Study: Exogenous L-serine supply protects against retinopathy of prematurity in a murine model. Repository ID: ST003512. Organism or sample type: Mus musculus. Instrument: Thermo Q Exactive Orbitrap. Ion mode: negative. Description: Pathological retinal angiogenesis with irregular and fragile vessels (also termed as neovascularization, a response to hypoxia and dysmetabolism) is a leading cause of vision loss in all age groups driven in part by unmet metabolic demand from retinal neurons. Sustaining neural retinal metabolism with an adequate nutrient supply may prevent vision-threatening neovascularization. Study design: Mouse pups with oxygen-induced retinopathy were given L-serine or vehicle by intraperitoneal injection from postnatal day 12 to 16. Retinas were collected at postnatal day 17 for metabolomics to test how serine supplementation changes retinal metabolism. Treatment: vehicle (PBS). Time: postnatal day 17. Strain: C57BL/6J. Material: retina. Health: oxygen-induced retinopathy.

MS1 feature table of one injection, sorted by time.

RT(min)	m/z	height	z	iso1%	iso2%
12.72	315.8783	2.0e4	-	-	-
12.72	314.0635	1.9e4	-	-	-
12.72	429.9968	1.8e4	-	-	-
12.72	253.9226	1.7e4	-	-	-
12.72	256.9163	1.7e4	-	-	-
12.72	258.9490	1.4e4	-	-	-
12.72	294.8792	1.4e4	-	-	-
12.72	276.8941	1.3e4	-	-	-
12.72	316.8758	1.3e4	-	-	-
12.72	285.0190	1.3e4	-	-	-
12.72	82.9528	1.2e4	-	-	-
12.72	162.9560	1.2e4	-	-	-
12.72	137.9391	1.2e4	-	-	-
12.74	356.9982	9.4e4	-	-	-
12.74	172.9565	6.8e4	-	-	-
12.74	135.0284	6.3e4	-	-	-
12.74	126.9035	5.2e4	-	-	-
12.74	174.0394	4.0e4	-	-	-
12.74	137.9852	3.7e4	-	-	-
12.74	319.0424	2.9e4	-	-	-
12.74	236.9867	2.4e4	-	-	-
12.74	336.0269	2.2e4	-	-	-
12.74	122.9743	2.2e4	-	-	-
12.74	133.9903	2.1e4	-	-	-
12.74	254.0423	2.0e4	-	-	-
12.74	243.0610	1.9e4	-	-	-
12.74	333.0581	1.7e4	-	-	-
12.74	111.0074	1.5e4	-	-	-
12.74	115.9194	1.5e4	-	-	-
12.74	94.9963	1.4e4	-	-	-
12.74	132.9853	1.3e4	-	-	-
12.74	207.0108	1.3e4	-	-	-
12.74	243.9649	1.3e4	-	-	-
12.74	133.0409	1.2e4	-	-	-
12.74	176.9497	1.2e4	-	-	-
12.74	275.8711	1.2e4	-	-	-
12.77	184.9842	9.2e4	-	-	-
12.77	102.0547	6.1e4	-	-	-
12.77	190.0343	3.5e4	-	-	-
12.77	154.9459	3.2e4	-	-	-
12.77	247.0559	2.4e4	-	-	-
12.77	336.9988	2.0e4	-	-	-
12.77	313.0030	1.9e4	-	-	-
12.77	205.0340	1.9e4	-	-	-
12.77	229.0453	1.8e4	-	-	-
12.77	261.0717	1.7e4	-	-	-
12.79	144.0764	7.4e4	-	-	-
12.79	337.0438	4.5e4	-	-	-
12.79	236.0222	4.1e4	-	-	-
12.79	80.9639	4.0e4	-	-	-
12.79	373.0641	3.0e4	-	-	-
12.79	439.0751	2.8e4	-	-	-
12.79	92.0241	2.7e4	-	-	-
12.79	71.0126	1.8e4	-	-	-
12.79	154.0260	1.6e4	-	-	-
12.79	262.9620	1.3e4	-	-	-
12.81	252.9136	8.7e4	-	-	-
12.81	236.8919	5.2e4	-	-	-
12.81	270.9243	3.2e4	-	-	-
12.81	272.9133	2.8e4	-	-	-
12.81	348.9015	2.0e4	-	-	-
12.81	216.9176	1.9e4	-	-	-
12.81	282.9519	1.8e4	-	-	-
12.81	314.8695	1.4e4	-	-	-
12.81	253.9132	1.3e4	-	-	-
12.81	297.0693	1.2e4	-	-	-
12.83	175.9355	4.9e4	-	-	-
12.83	116.0451	4.4e4	-	-	-
12.83	156.9253	3.7e4	-	-	-
12.83	288.9861	2.6e4	-	-	-
12.83	257.0767	2.5e4	-	-	-
12.83	243.0167	2.2e4	-	-	-
12.83	187.1074	1.9e4	-	-	-
12.83	307.1136	1.8e4	-	-	-
12.86	588.0738	5.8e4	1	16	-
12.86	543.0192	4.6e4	-	-	-
12.86	137.0391	3.8e4	-	-	-
12.86	312.0243	1.2e4	-	-	-
12.89	150.0327	2.0e4	-	-	-
12.89	84.7034	1.7e4	-	-	-
12.89	185.8913	1.7e4	-	-	-
12.89	312.0149	1.4e4	-	-	-
12.91	176.9154	8.3e4	-	-	-
12.91	195.9254	8.0e4	-	-	-
12.91	236.8824	4.4e4	-	-	-
12.91	121.0124	2.3e4	-	-	-
12.91	330.8408	1.5e4	-	-	-
12.91	88.4888	1.4e4	-	-	-
12.91	98.9363	1.3e4	-	-	-
12.93	109.0393	8.5e4	-	-	-
12.93	118.9406	7.2e4	-	-	-
12.93	131.0349	6.0e4	-	-	-
12.93	132.0552	5.4e4	-	-	-
12.93	334.1244	5.0e4	-	-	-
12.93	163.0611	3.9e4	-	-	-
12.93	148.0501	3.0e4	-	-	-
12.93	110.0346	2.6e4	-	-	-
12.93	133.0505	2.5e4	-	-	-
12.93	186.0771	2.5e4	-	-	-
12.93	152.9161	2.1e4	-	-	-
